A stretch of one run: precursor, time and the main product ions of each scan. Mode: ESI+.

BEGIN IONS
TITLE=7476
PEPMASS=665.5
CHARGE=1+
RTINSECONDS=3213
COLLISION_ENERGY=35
235.3 180
339.1 34
370.7 36
495.4 71
496.4 72
517.8 32
543.4 70
551.3 235
552.3 453
553.4 110
607.3 772
608.3 999
609.4 141
610.3 33
611.8 29
620.6 29
633.3 26
647.5 75
END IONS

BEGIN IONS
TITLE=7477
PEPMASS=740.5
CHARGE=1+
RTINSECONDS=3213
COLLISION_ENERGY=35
233.1 22
306.4 999
337.4 412
371.3 29
373.2 26
393.6 27
595.4 579
596.5 209
597.6 382
598.5 48
599.5 65
600.5 27
627.5 55
629.3 53
697.4 24
707.4 43
722.1 125
723.3 39
END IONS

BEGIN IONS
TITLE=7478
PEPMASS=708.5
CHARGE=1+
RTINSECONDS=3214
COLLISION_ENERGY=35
243.4 11
317.4 32
335.4 13
521.5 14
577.4 11
578.5 13
595.5 999
596.5 339
597.6 125
608.1 14
613.7 10
663.5 21
689.3 11
END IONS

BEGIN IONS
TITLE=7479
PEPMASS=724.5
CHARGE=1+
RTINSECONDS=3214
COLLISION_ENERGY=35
307.2 14
317.3 38
595.5 999
596.7 29
611.5 25
613.6 20
689.6 13
707.3 283
END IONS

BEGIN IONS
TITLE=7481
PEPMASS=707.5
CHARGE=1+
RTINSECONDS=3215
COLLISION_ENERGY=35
317.4 33
521.5 16
577.5 18
595.5 999
596.6 227
663.4 23
689.5 19
END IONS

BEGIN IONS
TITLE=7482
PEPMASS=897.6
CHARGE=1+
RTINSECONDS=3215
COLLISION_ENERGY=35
308.1 367
477.8 604
501.5 260
526.8 373
588.7 395
602.8 430
612.3 607
651.7 392
665.2 367
702.1 519
723.6 436
739.5 325
740.3 559
767.0 419
767.8 999
789.6 264
822.7 442
854.7 322
END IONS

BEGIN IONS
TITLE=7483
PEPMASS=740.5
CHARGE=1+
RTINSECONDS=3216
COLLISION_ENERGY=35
306.4 999
317.5 54
337.4 423
373.2 40
534.5 26
572.9 19
595.5 551
596.5 236
597.4 347
598.5 42
599.5 75
600.6 35
626.7 32
627.9 49
629.4 22
708.2 47
721.8 22
722.5 76
END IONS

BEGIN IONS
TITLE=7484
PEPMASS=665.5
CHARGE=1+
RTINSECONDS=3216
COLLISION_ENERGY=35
235.3 125
291.2 37
311.3 65
339.2 34
486.2 40
495.4 41
496.2 135
497.5 51
551.3 404
552.3 716
553.4 88
599.2 40
607.3 780
608.3 999
609.4 197
629.3 28
630.4 42
646.4 92
END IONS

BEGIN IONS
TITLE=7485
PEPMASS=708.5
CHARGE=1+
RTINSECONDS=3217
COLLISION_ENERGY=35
315.3 15
317.4 42
521.5 16
577.6 18
595.5 999
596.5 411
597.5 148
613.6 15
663.3 32
664.4 11
689.3 21
END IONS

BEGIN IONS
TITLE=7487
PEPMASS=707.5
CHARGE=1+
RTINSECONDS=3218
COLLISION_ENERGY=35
299.4 10
317.3 29
335.4 22
521.5 17
539.6 19
559.6 16
577.4 33
578.6 11
595.5 999
596.5 200
613.5 18
663.3 28
675.6 12
688.3 12
689.5 20
END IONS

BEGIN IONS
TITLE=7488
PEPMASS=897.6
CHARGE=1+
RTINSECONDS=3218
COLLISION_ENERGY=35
307.9 311
310.3 224
472.8 220
493.1 327
534.3 197
563.8 595
582.6 247
607.6 206
669.6 289
682.3 299
723.7 403
739.5 362
742.7 209
767.6 999
768.6 785
811.6 362
817.3 182
838.8 251
END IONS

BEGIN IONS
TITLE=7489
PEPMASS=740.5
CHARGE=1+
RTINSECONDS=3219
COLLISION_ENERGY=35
306.4 999
316.2 17
317.3 22
337.3 387
372.8 17
595.5 673
596.5 221
597.5 210
598.5 127
599.6 49
600.5 53
627.3 89
628.7 34
629.8 16
643.9 14
663.3 19
694.5 25
722.2 23
END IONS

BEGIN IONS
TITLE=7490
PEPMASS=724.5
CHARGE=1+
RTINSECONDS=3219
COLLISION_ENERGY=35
307.4 11
317.3 32
335.6 17
553.6 10
595.5 999
596.6 23
599.5 12
613.6 15
663.6 17
707.4 219
END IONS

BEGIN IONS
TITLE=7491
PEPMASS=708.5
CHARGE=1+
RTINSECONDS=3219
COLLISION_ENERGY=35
317.1 28
521.5 10
559.5 11
577.7 10
595.5 999
596.6 383
597.7 152
613.6 15
663.5 26
664.6 19
689.5 23
END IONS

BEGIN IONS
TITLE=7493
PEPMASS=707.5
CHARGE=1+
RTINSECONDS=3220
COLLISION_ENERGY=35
243.4 12
317.4 25
577.5 21
595.5 999
596.6 211
607.3 11
613.5 11
663.4 23
688.9 11
689.5 13
END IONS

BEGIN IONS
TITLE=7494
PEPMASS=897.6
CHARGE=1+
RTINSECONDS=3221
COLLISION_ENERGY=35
376.3 999
379.1 788
533.2 340
589.7 432
601.3 377
635.4 290
647.4 799
669.3 644
683.6 412
754.7 363
767.6 457
768.4 322
775.5 464
784.4 542
820.3 463
836.4 340
862.0 411
879.3 648
END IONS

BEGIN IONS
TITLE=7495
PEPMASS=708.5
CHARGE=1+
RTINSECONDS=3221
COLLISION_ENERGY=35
317.4 39
337.6 10
521.6 15
539.7 13
540.5 10
559.6 11
577.7 22
595.5 999
596.5 357
597.5 148
607.3 10
613.7 14
663.5 36
689.4 10
END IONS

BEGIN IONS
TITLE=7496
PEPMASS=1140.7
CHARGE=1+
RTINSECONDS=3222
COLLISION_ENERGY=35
880.7 16
897.2 14
914.6 19
1010.6 62
1011.7 33
1053.7 42
1054.6 24
1055.7 18
1081.6 999
1082.7 624
1083.7 223
1084.8 82
1111.6 19
1112.3 15
1121.7 448
1122.7 247
1123.8 80
1124.9 26
END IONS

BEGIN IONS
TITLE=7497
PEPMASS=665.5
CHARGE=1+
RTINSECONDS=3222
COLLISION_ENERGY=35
235.4 98
311.5 25
417.3 27
495.3 25
496.3 60
511.2 25
531.6 26
551.1 404
552.2 508
553.3 121
575.4 32
584.3 24
607.4 999
608.4 959
609.4 132
635.0 28
643.0 33
648.4 24
END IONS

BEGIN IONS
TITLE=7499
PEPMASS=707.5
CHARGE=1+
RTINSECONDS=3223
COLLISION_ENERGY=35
317.4 34
487.5 10
521.5 13
577.6 24
595.5 999
596.6 198
663.4 39
689.7 20
END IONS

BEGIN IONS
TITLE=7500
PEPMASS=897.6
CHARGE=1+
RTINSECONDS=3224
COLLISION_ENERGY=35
375.9 555
493.6 302
531.7 209
539.7 343
575.1 490
585.7 402
587.4 216
648.6 241
652.8 208
701.5 257
706.5 539
723.4 418
763.8 758
767.8 216
768.8 999
771.7 292
816.2 243
879.9 255
END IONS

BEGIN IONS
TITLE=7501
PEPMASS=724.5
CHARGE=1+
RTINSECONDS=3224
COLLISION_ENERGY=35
317.4 17
585.4 15
595.5 999
596.4 23
611.5 12
613.3 27
705.2 10
706.3 10
707.5 221
END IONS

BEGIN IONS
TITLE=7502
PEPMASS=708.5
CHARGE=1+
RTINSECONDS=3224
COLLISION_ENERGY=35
243.2 11
317.4 29
337.5 11
503.6 12
521.5 11
577.6 14
578.6 16
595.6 999
596.6 354
597.6 142
607.4 12
613.7 22
614.8 13
663.3 29
664.4 14
689.4 12
690.4 12
END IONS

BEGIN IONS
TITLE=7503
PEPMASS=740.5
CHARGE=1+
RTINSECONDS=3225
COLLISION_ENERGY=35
306.5 999
317.4 27
335.3 29
337.4 375
366.5 28
595.4 650
596.5 389
597.5 292
598.7 107
599.6 93
600.6 59
627.4 121
628.7 33
641.6 32
707.4 34
709.7 23
721.9 127
722.5 131
END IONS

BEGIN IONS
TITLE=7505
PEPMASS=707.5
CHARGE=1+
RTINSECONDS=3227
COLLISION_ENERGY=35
317.4 47
335.3 14
577.1 16
577.8 21
595.5 999
596.6 248
613.6 19
614.7 12
663.4 19
689.6 15
END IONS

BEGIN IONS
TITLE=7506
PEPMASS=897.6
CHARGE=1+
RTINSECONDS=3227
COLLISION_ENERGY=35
311.1 230
379.8 192
387.3 717
449.9 999
482.9 317
561.1 502
588.1 394
590.3 216
626.3 576
724.5 216
767.7 366
773.4 327
783.5 316
791.0 458
838.4 229
843.6 257
879.8 317
881.7 392
END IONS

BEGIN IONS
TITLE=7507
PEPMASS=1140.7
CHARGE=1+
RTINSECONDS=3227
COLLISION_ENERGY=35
879.7 25
897.5 15
914.3 12
915.6 15
1010.7 52
1011.8 24
1012.7 12
1053.7 37
1054.8 23
1081.7 999
1082.8 596
1083.7 255
1084.7 62
1111.6 24
1121.7 400
1122.7 220
1123.7 76
1124.8 21
END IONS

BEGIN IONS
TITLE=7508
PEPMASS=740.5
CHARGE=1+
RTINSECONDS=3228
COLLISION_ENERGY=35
306.5 999
318.1 32
337.5 382
373.3 25
595.4 742
596.4 255
597.6 203
598.6 89
599.7 64
600.5 25
613.6 23
627.6 63
628.5 36
629.6 21
671.6 23
707.3 44
708.5 34
722.0 154
END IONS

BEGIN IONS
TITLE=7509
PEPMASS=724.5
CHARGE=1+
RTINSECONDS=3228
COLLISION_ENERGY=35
317.3 22
335.4 13
595.5 999
596.4 27
599.4 17
611.6 15
613.6 17
674.3 16
689.2 16
706.5 25
707.3 199
END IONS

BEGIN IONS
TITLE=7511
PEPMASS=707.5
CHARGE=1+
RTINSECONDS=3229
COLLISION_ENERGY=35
315.3 21
317.4 47
503.4 11
577.7 31
595.5 999
596.5 231
663.4 44
689.2 13
END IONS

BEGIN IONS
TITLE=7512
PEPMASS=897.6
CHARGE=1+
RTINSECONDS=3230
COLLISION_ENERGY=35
308.2 219
438.5 123
537.4 152
571.0 315
598.2 363
601.6 265
627.0 154
632.7 481
701.9 216
739.3 230
762.5 835
767.4 999
768.4 499
780.6 196
810.3 706
826.6 313
837.7 347
861.9 182
END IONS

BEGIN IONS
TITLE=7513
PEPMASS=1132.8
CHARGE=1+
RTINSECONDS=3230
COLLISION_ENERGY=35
665.4 27
859.4 18
892.4 16
1042.8 16
1043.5 54
1083.7 20
1087.8 13
1101.5 999
1102.5 19
END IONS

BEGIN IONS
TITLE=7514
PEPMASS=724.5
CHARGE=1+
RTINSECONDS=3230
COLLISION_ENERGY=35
307.4 20
317.3 28
333.5 12
335.2 11
595.5 999
596.5 20
597.7 10
599.6 14
610.5 19
612.5 15
613.4 13
675.7 12
707.3 288
END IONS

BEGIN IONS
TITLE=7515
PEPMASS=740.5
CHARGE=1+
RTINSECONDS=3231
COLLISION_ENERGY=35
306.4 999
317.3 33
337.4 458
373.5 30
404.5 39
549.4 29
595.4 799
596.5 290
597.4 294
598.6 136
599.7 130
600.4 31
626.5 28
627.7 82
628.4 29
629.1 32
707.3 26
722.2 122
END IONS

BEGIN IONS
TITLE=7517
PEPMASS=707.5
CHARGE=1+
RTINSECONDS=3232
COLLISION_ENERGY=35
261.4 13
317.4 31
335.4 16
337.4 11
521.6 12
539.7 19
559.6 16
577.8 15
595.6 999
596.5 215
613.6 29
663.4 49
689.7 14
END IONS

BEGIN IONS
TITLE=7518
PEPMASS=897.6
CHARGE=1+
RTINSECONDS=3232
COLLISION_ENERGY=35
277.2 471
308.0 359
360.5 494
375.9 246
378.8 175
449.3 139
556.0 999
599.7 208
637.3 216
655.6 451
677.7 425
767.6 702
768.5 801
794.5 371
826.6 295
861.3 409
864.6 951
878.6 737
END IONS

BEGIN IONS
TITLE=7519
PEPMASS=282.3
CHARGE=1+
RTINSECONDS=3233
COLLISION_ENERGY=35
95.1 43
109.1 43
114.2 44
123.2 46
135.2 85
142.2 42
149.2 92
151.2 42
153.2 45
163.2 91
177.2 62
184.2 44
191.3 53
212.3 47
247.3 845
248.3 145
265.2 999
266.2 198
END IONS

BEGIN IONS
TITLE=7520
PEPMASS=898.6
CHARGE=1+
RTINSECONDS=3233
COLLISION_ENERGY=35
378.2 233
412.3 254
498.3 250
517.6 209
574.6 182
592.5 155
621.7 999
628.7 235
641.4 302
648.9 339
669.7 257
675.6 366
724.3 319
741.5 206
767.3 186
783.7 497
786.6 161
797.6 284
END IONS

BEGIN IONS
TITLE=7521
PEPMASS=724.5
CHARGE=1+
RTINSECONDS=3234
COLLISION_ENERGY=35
243.4 12
317.4 25
335.4 11
513.5 12
595.5 999
596.6 25
599.1 12
707.5 329
END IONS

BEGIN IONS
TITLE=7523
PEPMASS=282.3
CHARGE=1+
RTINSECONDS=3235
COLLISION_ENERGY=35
95.1 47
109.0 54
111.2 49
121.2 50
128.1 48
135.1 95
142.2 54
149.2 108
163.2 97
170.3 48
177.3 66
184.3 67
198.3 66
226.4 45
247.3 923
248.3 149
265.2 999
266.3 189
END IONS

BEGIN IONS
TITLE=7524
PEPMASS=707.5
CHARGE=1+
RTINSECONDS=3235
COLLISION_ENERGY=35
317.5 48
335.3 12
559.6 13
577.5 37
578.5 14
595.5 999
596.5 237
607.2 24
663.4 57
END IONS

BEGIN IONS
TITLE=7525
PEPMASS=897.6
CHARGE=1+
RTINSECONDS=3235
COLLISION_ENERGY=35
263.4 90
365.6 89
540.5 125
558.6 182
571.0 187
599.3 65
600.9 86
629.5 86
630.7 160
647.6 227
680.8 158
723.5 450
767.4 999
768.8 149
782.4 147
786.3 234
878.6 141
880.0 223
END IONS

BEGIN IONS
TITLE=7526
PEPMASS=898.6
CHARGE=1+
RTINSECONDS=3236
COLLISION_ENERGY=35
281.1 621
425.0 270
515.5 550
521.5 325
544.5 999
561.6 358
597.6 470
616.9 296
711.7 319
768.0 645
777.5 338
783.5 423
784.5 474
786.4 592
806.4 484
861.3 928
878.7 256
881.8 388
END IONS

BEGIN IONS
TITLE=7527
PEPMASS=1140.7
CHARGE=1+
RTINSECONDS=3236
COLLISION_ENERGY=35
879.5 24
914.7 19
915.7 15
1010.6 44
1011.6 39
1053.7 25
1054.8 25
1081.7 999
1082.7 548
1083.7 222
1084.7 46
1111.7 16
1113.7 10
1121.7 390
1122.7 274
1123.8 90
1124.8 21
END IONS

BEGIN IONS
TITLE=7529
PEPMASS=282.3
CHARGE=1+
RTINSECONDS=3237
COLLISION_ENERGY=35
95.1 59
109.2 60
135.2 64
149.2 94
151.3 49
156.2 46
163.2 89
170.2 43
177.3 64
184.2 57
191.3 65
198.3 57
212.3 42
226.3 43
247.3 878
248.4 157
265.2 999
266.4 160
END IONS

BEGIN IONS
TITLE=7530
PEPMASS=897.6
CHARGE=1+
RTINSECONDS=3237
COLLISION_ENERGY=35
310.3 328
378.1 328
379.1 237
406.9 454
430.1 683
599.7 999
635.6 398
645.3 266
722.3 514
723.6 276
736.8 359
739.9 339
742.4 330
767.2 689
768.5 358
778.5 385
849.3 364
877.8 272
END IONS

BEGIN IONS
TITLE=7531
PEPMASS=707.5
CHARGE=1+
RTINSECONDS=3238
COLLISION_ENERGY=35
317.4 22
335.4 13
521.5 21
577.8 23
595.5 999
596.6 248
613.7 18
663.3 43
689.6 12
END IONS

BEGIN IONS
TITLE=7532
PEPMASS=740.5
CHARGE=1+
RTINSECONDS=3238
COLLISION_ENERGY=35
306.4 999
317.2 38
333.3 36
335.3 29
337.3 413
595.4 630
596.6 206
597.5 225
598.7 148
599.5 52
600.4 30
626.7 29
627.4 32
629.5 73
642.1 34
707.4 49
721.4 42
722.1 88
END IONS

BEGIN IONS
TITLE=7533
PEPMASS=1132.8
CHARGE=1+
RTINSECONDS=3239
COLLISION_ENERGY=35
665.4 27
892.5 26
1043.6 36
1083.5 16
1101.4 999
1102.5 40
END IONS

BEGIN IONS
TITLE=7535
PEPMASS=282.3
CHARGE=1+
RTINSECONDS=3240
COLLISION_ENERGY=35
95.1 69
97.2 44
109.2 49
123.2 53
135.1 71
149.2 76
151.2 49
163.2 81
170.2 41
177.3 61
184.2 47
191.3 56
212.3 47
226.4 51
247.3 845
248.4 179
265.3 999
266.4 189
END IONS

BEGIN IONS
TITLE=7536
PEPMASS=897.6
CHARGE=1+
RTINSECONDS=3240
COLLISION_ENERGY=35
308.0 999
319.6 265
389.5 277
533.4 233
535.5 795
582.6 285
599.6 322
609.4 252
672.2 479
683.5 525
767.9 384
779.6 472
783.3 478
787.5 230
844.1 419
877.8 376
879.9 278
880.9 269
END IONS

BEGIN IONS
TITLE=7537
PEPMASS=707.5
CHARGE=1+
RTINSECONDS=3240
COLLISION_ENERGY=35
317.4 39
335.3 16
503.5 10
521.5 14
577.6 36
595.5 999
596.6 168
607.4 22
613.4 13
662.8 11
663.5 45
689.4 18
END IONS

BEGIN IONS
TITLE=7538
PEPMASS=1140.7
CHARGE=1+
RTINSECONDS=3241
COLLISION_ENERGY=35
879.6 20
880.6 10
914.6 16
915.5 11
1010.6 50
1011.6 18
1012.6 22
1053.7 32
1054.8 31
1081.7 999
1082.7 650
1083.7 218
1084.7 49
1112.8 10
1121.7 396
1122.7 185
1123.8 102
END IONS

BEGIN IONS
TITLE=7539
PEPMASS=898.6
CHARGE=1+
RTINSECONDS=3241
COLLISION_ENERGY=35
277.6 333
376.2 584
547.6 383
565.6 266
571.4 302
588.1 651
597.4 300
603.5 665
655.4 518
699.6 392
700.6 593
753.6 999
794.3 271
798.0 379
845.7 634
863.3 518
879.7 398
880.4 293
END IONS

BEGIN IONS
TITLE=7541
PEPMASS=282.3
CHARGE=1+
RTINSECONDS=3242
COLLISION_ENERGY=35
95.2 60
109.1 60
123.2 51
128.2 46
135.2 86
137.3 45
149.2 89
151.2 59
156.2 47
163.2 76
177.2 70
184.3 83
191.3 58
212.3 58
247.3 999
248.3 185
265.2 995
266.3 180
END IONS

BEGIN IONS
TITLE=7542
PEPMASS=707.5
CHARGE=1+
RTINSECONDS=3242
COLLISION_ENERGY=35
261.4 12
317.2 47
335.3 19
485.8 15
521.5 19
539.7 18
577.4 22
595.5 999
596.6 213
607.5 12
663.5 62
689.5 17
END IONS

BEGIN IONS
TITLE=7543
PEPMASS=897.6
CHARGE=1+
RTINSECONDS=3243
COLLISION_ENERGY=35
283.6 455
433.4 412
478.5 653
491.6 998
559.6 377
639.4 624
670.7 819
673.6 436
693.4 569
712.9 875
724.5 628
739.5 650
767.4 999
813.5 498
829.6 748
832.2 592
864.8 412
880.3 912
END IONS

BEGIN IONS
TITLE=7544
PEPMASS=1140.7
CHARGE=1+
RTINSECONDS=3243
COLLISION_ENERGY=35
879.5 13
897.4 15
914.6 13
993.1 10
1010.7 45
1011.6 11
1053.7 17
1054.7 27
1081.6 999
1082.7 528
1083.6 226
1084.7 58
1111.7 38
1112.7 20
1121.7 339
1122.7 251
1123.7 87
1124.6 29
END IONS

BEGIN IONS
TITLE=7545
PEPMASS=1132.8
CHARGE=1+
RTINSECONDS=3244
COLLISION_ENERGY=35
665.4 18
892.3 11
1043.6 52
1101.5 999
1102.6 24
END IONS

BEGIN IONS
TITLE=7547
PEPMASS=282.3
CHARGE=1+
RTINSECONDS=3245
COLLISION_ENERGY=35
95.1 48
109.2 44
114.1 41
128.3 45
135.1 83
142.2 42
149.2 76
151.3 48
163.2 79
177.3 57
191.2 59
198.3 53
212.3 45
226.3 47
247.3 875
248.3 179
265.3 999
266.4 169
END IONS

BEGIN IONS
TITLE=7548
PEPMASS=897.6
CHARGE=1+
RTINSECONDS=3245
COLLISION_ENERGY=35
308.2 523
517.4 607
523.4 999
540.3 392
561.3 307
644.8 323
701.6 451
723.8 511
728.9 577
743.6 780
767.5 861
768.7 387
770.8 446
773.6 550
777.8 505
798.4 589
838.8 309
861.4 558
END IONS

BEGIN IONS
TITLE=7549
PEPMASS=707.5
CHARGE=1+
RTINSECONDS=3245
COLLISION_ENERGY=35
317.4 42
335.4 23
521.5 16
577.6 29
595.6 999
596.6 228
597.4 15
607.4 24
613.6 26
663.3 43
END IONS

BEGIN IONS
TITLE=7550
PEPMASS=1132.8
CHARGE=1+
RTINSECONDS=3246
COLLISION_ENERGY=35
665.3 31
745.3 14
892.2 35
1043.3 43
1083.5 13
1101.5 999
1102.6 30
END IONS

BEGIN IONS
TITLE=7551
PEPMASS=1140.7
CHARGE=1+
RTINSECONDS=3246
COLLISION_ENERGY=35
879.6 25
914.5 13
915.6 16
982.8 18
1010.6 32
1011.6 32
1053.8 40
1081.6 999
1082.7 540
1083.7 228
1084.6 57
1111.5 23
1112.7 17
1113.7 11
1121.7 412
1122.7 227
1123.7 142
1124.8 35
END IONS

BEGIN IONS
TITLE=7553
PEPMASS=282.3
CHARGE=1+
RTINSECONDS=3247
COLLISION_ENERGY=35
95.2 42
109.2 48
135.2 79
137.2 45
149.3 109
151.2 43
156.3 42
163.2 78
170.3 53
177.2 59
184.3 57
191.2 52
198.3 61
212.3 57
247.3 907
248.3 171
265.3 999
266.3 181
END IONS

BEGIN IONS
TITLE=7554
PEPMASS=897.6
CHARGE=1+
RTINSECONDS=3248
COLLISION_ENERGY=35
358.6 416
393.6 453
559.8 416
562.1 387
608.3 495
622.7 374
648.4 408
657.7 386
723.3 454
724.3 621
725.7 409
745.7 475
768.5 853
782.3 399
785.4 369
795.5 434
849.6 999
861.8 423
END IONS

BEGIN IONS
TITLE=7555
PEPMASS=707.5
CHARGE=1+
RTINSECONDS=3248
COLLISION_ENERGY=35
317.3 41
503.4 13
521.5 22
522.4 13
539.5 18
577.6 29
595.5 999
596.6 144
607.4 15
663.3 50
689.6 20
END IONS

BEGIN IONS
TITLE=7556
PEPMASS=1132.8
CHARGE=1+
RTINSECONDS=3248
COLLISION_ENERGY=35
665.5 24
892.6 14
1043.6 53
1073.6 12
1083.7 13
1101.5 999
1102.6 24
END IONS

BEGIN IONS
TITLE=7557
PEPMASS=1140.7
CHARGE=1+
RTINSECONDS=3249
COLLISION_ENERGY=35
879.6 19
914.5 32
1010.5 42
1011.5 35
1053.8 33
1054.8 35
1081.1 91
1081.7 999
1082.7 690
1083.7 266
1084.8 73
1095.9 19
1111.7 27
1112.7 21
1121.7 388
1122.7 254
1123.8 92
1124.8 25
END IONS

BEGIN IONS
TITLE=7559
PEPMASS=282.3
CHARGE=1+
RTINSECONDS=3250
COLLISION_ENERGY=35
95.1 52
109.2 54
121.2 42
135.2 88
149.2 100
151.2 47
156.3 42
163.2 75
165.3 48
177.2 62
191.3 45
198.3 65
212.3 62
226.2 37
247.3 891
248.4 160
265.2 999
266.2 169
END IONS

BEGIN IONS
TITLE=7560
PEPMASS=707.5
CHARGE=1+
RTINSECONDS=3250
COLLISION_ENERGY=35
315.4 11
317.4 39
539.7 14
577.5 18
595.5 999
596.6 192
614.1 15
663.4 28
689.6 15
END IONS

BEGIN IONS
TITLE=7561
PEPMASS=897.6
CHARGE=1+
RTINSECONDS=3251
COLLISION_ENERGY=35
301.5 132
303.3 57
308.8 339
376.1 137
396.3 148
544.8 172
588.4 174
652.4 103
664.6 160
711.8 108
767.4 328
771.7 233
786.2 120
812.2 157
861.5 123
879.7 299
880.6 999
END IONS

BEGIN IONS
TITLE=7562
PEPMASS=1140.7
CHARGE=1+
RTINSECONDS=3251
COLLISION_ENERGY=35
783.7 14
879.4 21
914.7 13
915.6 12
1010.6 45
1011.5 43
1012.6 16
1053.7 25
1054.6 29
1081.6 999
1082.7 596
1083.7 213
1084.6 37
1111.9 35
1121.7 410
1122.6 241
1123.7 120
1124.8 20
END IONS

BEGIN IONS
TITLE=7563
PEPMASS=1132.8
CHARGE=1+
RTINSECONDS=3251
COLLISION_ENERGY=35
665.0 32
892.4 11
1043.6 47
1083.8 14
1101.5 999
1102.6 11
END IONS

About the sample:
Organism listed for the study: Glycine max
MS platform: LTQ-FT (Thermo Fisher Scientific)
Run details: tissue: green seed; organism: Glycine max; cultivar: Tanbakuro
Title: Comparison of seed metabolites among soybean varieties
Accession: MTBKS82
